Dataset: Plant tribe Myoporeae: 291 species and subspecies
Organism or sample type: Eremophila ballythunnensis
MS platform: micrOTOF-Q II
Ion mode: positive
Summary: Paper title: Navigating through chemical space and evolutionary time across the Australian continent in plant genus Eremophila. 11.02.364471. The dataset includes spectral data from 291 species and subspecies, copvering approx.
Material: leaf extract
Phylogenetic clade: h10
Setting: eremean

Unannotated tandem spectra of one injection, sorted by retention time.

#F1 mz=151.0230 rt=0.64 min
strong (>30%): 66.018 68.982 110.008
medium (5-30%): 69.984 82.012 83.015 86.993 96.987 97.985 100.023 111.012 112.009 128.018 129.024
weak (<5%): 70.981 105.001

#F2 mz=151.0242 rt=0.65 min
strong (>30%): 68.981 110.009
medium (5-30%): 66.018 69.982 70.979 82.013 86.991 96.987 111.009 112.007 128.019
weak (<5%): 67.017 130.020

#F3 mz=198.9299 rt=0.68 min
strong (>30%): 84.959
medium (5-30%): 66.018 68.981 110.009 128.019 142.947
weak (<5%): 98.047 112.004

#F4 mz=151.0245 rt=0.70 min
strong (>30%): 68.982 110.009
medium (5-30%): 66.018 69.982 70.979 82.013 86.992 96.988 111.013 128.019
weak (<5%): 112.007

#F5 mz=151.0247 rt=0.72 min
strong (>30%): 68.982 110.009
medium (5-30%): 66.018 69.984 70.980 82.014 86.991 96.988 111.009 128.019
weak (<5%): 112.010

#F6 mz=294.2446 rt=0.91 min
strong (>30%): 70.064 178.159 180.173
medium (5-30%): 71.048 72.080 85.026 100.077 101.074 109.101 110.097 114.126 121.104 155.117 171.159 179.167 206.153

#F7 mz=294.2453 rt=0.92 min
strong (>30%): 178.160 180.173
medium (5-30%): 67.057 69.000 70.065 85.028 90.090 100.079 100.106 101.069 110.096 114.132 155.116 171.150 179.163 204.102 206.155

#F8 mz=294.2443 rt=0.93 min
strong (>30%): 178.162 180.175
medium (5-30%): 67.055 70.066 72.079 97.028 100.074 101.070 108.080 110.103 150.125 155.116 155.195 171.148 179.164 181.176 206.155 278.223

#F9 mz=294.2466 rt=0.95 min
strong (>30%): 178.161 180.173
medium (5-30%): 70.063 73.028 85.030 100.075 101.070 109.104 110.097 111.039 114.124 123.102 131.084 155.119 171.156 179.160 279.232

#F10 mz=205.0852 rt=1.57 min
strong (>30%): 118.064 143.074 144.081 146.061
medium (5-30%): 74.024 91.054 92.056 115.055 117.070 119.071 130.064 131.075 132.081 133.082 142.063 147.062 147.092 159.091 170.060 178.050 188.070

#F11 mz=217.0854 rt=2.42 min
strong (>30%): 144.082
medium (5-30%): 74.023 83.052 105.078 130.064 131.084 143.075 145.083

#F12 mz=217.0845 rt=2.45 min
strong (>30%): 144.080
medium (5-30%): 74.021 107.085 143.076 145.086
weak (<5%): 99.042 130.065

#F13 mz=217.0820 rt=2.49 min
strong (>30%): 144.082
medium (5-30%): 74.025 103.054 143.074 145.086
weak (<5%): 105.069 130.065

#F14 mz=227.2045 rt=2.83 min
strong (>30%): 156.137
medium (5-30%): 71.077 99.082 112.113 157.145 179.040

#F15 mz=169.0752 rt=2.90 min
strong (>30%): 67.054 79.053 81.069 83.049 111.044
medium (5-30%): 65.038 77.039 91.053 93.033 95.088 105.045 105.071 112.047 123.083
weak (<5%): 80.059 109.065 111.006

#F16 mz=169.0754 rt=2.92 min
strong (>30%): 67.055 81.070 83.049 111.044
medium (5-30%): 65.039 77.038 79.053 91.054 93.035 95.087 105.070 109.063 112.045
weak (<5%): 68.057 71.049 82.074 123.087 126.047

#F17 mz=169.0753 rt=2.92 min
strong (>30%): 65.038 67.054 81.070 83.049 111.043
medium (5-30%): 71.050 77.038 79.054 91.056 93.034 95.086 105.071 109.065 112.049 123.078
weak (<5%): 68.057 93.065

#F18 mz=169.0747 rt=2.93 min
strong (>30%): 67.054 81.069 83.049 111.044
medium (5-30%): 65.038 68.055 79.053 91.054 93.032 93.070 95.086 105.071 109.065 112.047 123.080
weak (<5%): 77.037

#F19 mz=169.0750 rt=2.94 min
strong (>30%): 65.038 67.054 81.069 83.049 95.085 111.045
medium (5-30%): 68.057 71.051 77.038 79.054 91.054 93.034 93.071 105.071 109.065 112.046 123.082
weak (<5%): 103.056

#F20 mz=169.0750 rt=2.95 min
strong (>30%): 67.054 81.070 83.049 111.045
medium (5-30%): 65.039 68.060 71.049 77.041 79.054 82.075 91.055 93.033 93.071 95.085 105.070 109.064 112.046 123.081

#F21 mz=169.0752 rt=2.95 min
strong (>30%): 67.054 81.069 83.048 111.044
medium (5-30%): 65.040 71.050 77.037 79.054 91.054 93.034 95.085 105.071 109.067 123.082

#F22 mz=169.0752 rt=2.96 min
strong (>30%): 67.054 81.069 83.049 111.044
medium (5-30%): 65.039 79.055 91.055 93.033 93.072 95.085 105.069 112.047 123.080
weak (<5%): 71.048 82.072 95.049

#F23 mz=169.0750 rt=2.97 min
strong (>30%): 67.054 81.070 83.048 111.044
medium (5-30%): 65.038 79.054 81.033 91.056 93.034 93.068 95.087 105.071 109.063 112.046 123.078
weak (<5%): 71.050 77.038 103.053

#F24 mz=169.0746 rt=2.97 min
strong (>30%): 67.054 81.070 83.048 111.045
medium (5-30%): 65.038 77.039 79.055 91.054 93.034 93.069 95.050 95.085 103.053 105.069 109.065 123.081
weak (<5%): 71.048 80.056 81.031 112.048

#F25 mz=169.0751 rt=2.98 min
strong (>30%): 65.038 67.053 81.070 83.049 111.045
medium (5-30%): 68.056 77.038 79.054 91.056 93.033 95.085 105.071 109.066 112.046 123.080

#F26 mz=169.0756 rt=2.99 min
strong (>30%): 67.054 81.070 83.049 111.044
medium (5-30%): 65.039 71.049 77.037 79.055 93.033 95.086 105.070 109.067 112.048 123.082
weak (<5%): 80.059 91.055

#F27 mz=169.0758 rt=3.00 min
strong (>30%): 67.054 81.070 83.049 111.045
medium (5-30%): 65.039 77.038 79.054 91.054 93.033 93.068 95.086 105.072 109.064 112.048 123.081

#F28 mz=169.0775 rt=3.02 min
strong (>30%): 67.054 81.070 83.049 111.044
medium (5-30%): 65.038 77.039 79.054 91.055 93.034 93.068 95.085 105.069 109.065 112.049 123.082
weak (<5%): 66.042 95.050

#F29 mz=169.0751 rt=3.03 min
strong (>30%): 67.054 81.070 83.050 111.043
medium (5-30%): 65.038 77.038 79.054 91.053 93.034 95.086 103.053 105.068 112.046 123.080
weak (<5%): 93.069 109.066

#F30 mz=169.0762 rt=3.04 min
strong (>30%): 67.054 81.071 83.049 111.044
medium (5-30%): 65.039 79.055 91.055 93.033 95.087 105.069 109.063 112.049 123.083
weak (<5%): 93.068 103.056

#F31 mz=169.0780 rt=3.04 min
strong (>30%): 67.054 81.070 83.049 111.044
medium (5-30%): 65.039 68.058 71.050 77.038 79.054 91.055 93.033 93.069 95.085 105.069 109.069 112.047 123.081

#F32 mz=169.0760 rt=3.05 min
strong (>30%): 65.039 67.055 81.070 83.050 111.043
medium (5-30%): 77.038 79.054 91.056 93.032 95.084 105.069 109.064 112.048
weak (<5%): 71.050 93.071 123.083

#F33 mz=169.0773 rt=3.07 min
strong (>30%): 67.054 81.069 83.048 111.044
medium (5-30%): 65.038 71.047 77.038 79.053 91.054 93.032 95.086 105.072 109.064 112.049 123.084
weak (<5%): 80.057 84.052

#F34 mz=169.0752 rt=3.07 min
strong (>30%): 67.054 81.070 83.048 111.044
medium (5-30%): 65.039 68.057 71.049 77.038 79.053 91.055 93.032 93.075 95.086 105.072 109.063 112.048 123.079

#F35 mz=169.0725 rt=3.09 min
strong (>30%): 65.038 67.055 81.070 83.049 111.045
medium (5-30%): 77.040 79.054 91.053 93.033 95.086 105.069 109.066 112.048 123.080
weak (<5%): 71.050

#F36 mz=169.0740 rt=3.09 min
strong (>30%): 67.054 81.069 83.049 111.044
medium (5-30%): 65.038 77.036 79.054 91.053 93.033 93.072 95.085 105.070 109.065 112.046 123.081

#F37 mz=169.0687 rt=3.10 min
strong (>30%): 67.054 81.071 83.049 111.044
medium (5-30%): 65.040 77.039 79.053 91.053 93.033 95.085 105.069 109.065 112.046 123.080

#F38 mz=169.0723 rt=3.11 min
strong (>30%): 67.054 81.070 83.049 111.044
medium (5-30%): 65.038 77.039 79.054 91.057 93.034 95.086 105.070 109.063 123.080
weak (<5%): 103.052 112.048

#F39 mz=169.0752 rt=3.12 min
strong (>30%): 67.054 81.070 83.049 111.044
medium (5-30%): 65.039 71.051 77.039 79.053 91.055 93.035 95.085 105.070 109.068 112.044
weak (<5%): 93.069 103.052 123.083

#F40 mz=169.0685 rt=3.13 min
strong (>30%): 67.054 81.070 83.049 111.044
medium (5-30%): 65.038 68.055 77.036 79.054 91.055 93.032 95.086 105.069 109.066 123.082

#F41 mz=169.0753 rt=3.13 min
strong (>30%): 67.054 81.069 83.049 111.045
medium (5-30%): 65.039 71.049 79.055 84.053 91.054 93.033 93.068 95.087 105.070 109.062 112.049 123.083

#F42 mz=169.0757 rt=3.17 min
strong (>30%): 65.038 67.054 81.069 83.049 111.044
medium (5-30%): 68.057 71.050 77.039 79.053 84.051 91.055 93.034 93.069 95.085 105.071 109.064 112.047 123.079
weak (<5%): 98.035

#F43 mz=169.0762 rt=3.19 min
strong (>30%): 67.054 81.069 83.049 111.044
medium (5-30%): 65.039 71.049 77.038 79.054 81.034 91.055 93.034 93.069 95.084 98.036 103.052 105.070 109.064 112.046 123.083
weak (<5%): 66.043

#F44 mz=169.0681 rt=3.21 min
strong (>30%): 67.055 81.070 83.049 111.044
medium (5-30%): 65.039 77.037 79.054 91.056 93.033 95.085 105.069 109.062 112.047 123.083

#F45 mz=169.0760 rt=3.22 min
strong (>30%): 67.054 81.069 83.049 111.044
medium (5-30%): 65.038 77.038 79.053 91.054 93.034 95.087 105.071 109.065 112.047 123.081
weak (<5%): 71.049

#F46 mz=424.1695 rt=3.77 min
strong (>30%): 149.060 167.071
medium (5-30%): 93.071 121.063 139.077 168.079
weak (<5%): 95.051

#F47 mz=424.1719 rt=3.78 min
strong (>30%): 149.060 167.071
medium (5-30%): 93.069 121.068 168.073
weak (<5%): 139.075

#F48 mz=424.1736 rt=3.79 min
strong (>30%): 149.059 167.070
medium (5-30%): 91.054 93.069 121.065 139.076 150.058 168.076

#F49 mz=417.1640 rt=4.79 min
strong (>30%): 149.095
medium (5-30%): 121.102 141.017 150.099
weak (<5%): 191.104

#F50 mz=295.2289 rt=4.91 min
strong (>30%): 178.159
medium (5-30%): 70.065 72.080 109.097 110.096 121.101 179.160 180.174 243.092
weak (<5%): 67.055 93.067 178.225

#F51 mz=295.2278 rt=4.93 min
strong (>30%): 178.159
medium (5-30%): 70.065 72.079 109.100 110.107 171.115 179.163
weak (<5%): 121.117

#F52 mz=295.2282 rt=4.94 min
strong (>30%): 70.063 178.160
medium (5-30%): 67.053 81.065 107.084 109.097 110.095 159.088 179.166
weak (<5%): 72.085 76.073 215.115

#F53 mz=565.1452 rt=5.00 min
strong (>30%): 379.080 397.088 409.089 427.101 445.114 451.102 457.106 469.111 493.105 499.129 511.124 529.133 547.148
medium (5-30%): 391.077 415.104 428.100 470.116 475.105 481.116 500.124 512.125 530.128

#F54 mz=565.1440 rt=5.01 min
strong (>30%): 379.078 397.089 409.094 427.100 445.118 457.118 469.108 481.110 493.113 499.119 511.132 529.131 547.143
medium (5-30%): 337.070 391.086 410.090 428.105 439.105 475.100 512.124 530.139 548.139

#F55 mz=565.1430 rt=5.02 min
strong (>30%): 379.083 397.088 409.094 427.103 428.105 445.112 457.110 481.120 493.114 499.122 511.129 529.133 547.150
medium (5-30%): 325.072 391.082 410.096 451.120 469.114 475.112 512.126 530.138 548.150

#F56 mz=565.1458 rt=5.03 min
strong (>30%): 397.093 409.091 427.103 445.111 457.113 469.110 481.116 493.116 499.128 511.123 529.135 547.143
medium (5-30%): 379.083 391.081 410.087 415.094 428.108 463.103 475.102 512.117 530.138 548.152

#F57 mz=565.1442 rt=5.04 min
strong (>30%): 379.079 409.091 427.101 428.101 469.112 481.120 499.125 511.121 529.134 547.145
medium (5-30%): 391.080 397.090 410.098 415.099 445.112 457.111 475.120 493.115 500.142 512.126 530.139 548.145

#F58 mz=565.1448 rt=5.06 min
strong (>30%): 409.088 427.104 481.111 499.121 511.117 529.127 530.129 547.137
medium (5-30%): 325.068 337.070 379.085 380.086 391.085 397.084 410.088 428.111 445.106 457.109 469.109 475.119 493.116 512.131

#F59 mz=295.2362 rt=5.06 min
strong (>30%): 178.159
medium (5-30%): 67.054 70.065 72.081 109.099 110.093 179.160
weak (<5%): 149.099

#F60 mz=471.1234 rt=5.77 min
strong (>30%): 85.027 163.039
medium (5-30%): 71.049 129.053 147.064 164.042 325.092
weak (<5%): 181.050

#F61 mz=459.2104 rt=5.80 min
strong (>30%): 149.098
medium (5-30%): 69.034 111.041 121.102 150.100 167.106 168.112 177.058 293.137 311.155 312.137

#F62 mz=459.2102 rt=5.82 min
strong (>30%): 149.096
medium (5-30%): 150.099 167.105 177.073 245.122 293.138 311.156 312.155
weak (<5%): 85.028 127.043 147.058 229.109 312.053

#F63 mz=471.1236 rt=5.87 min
strong (>30%): 85.028 163.039
medium (5-30%): 71.049 129.053 147.067 164.042 181.050 325.091
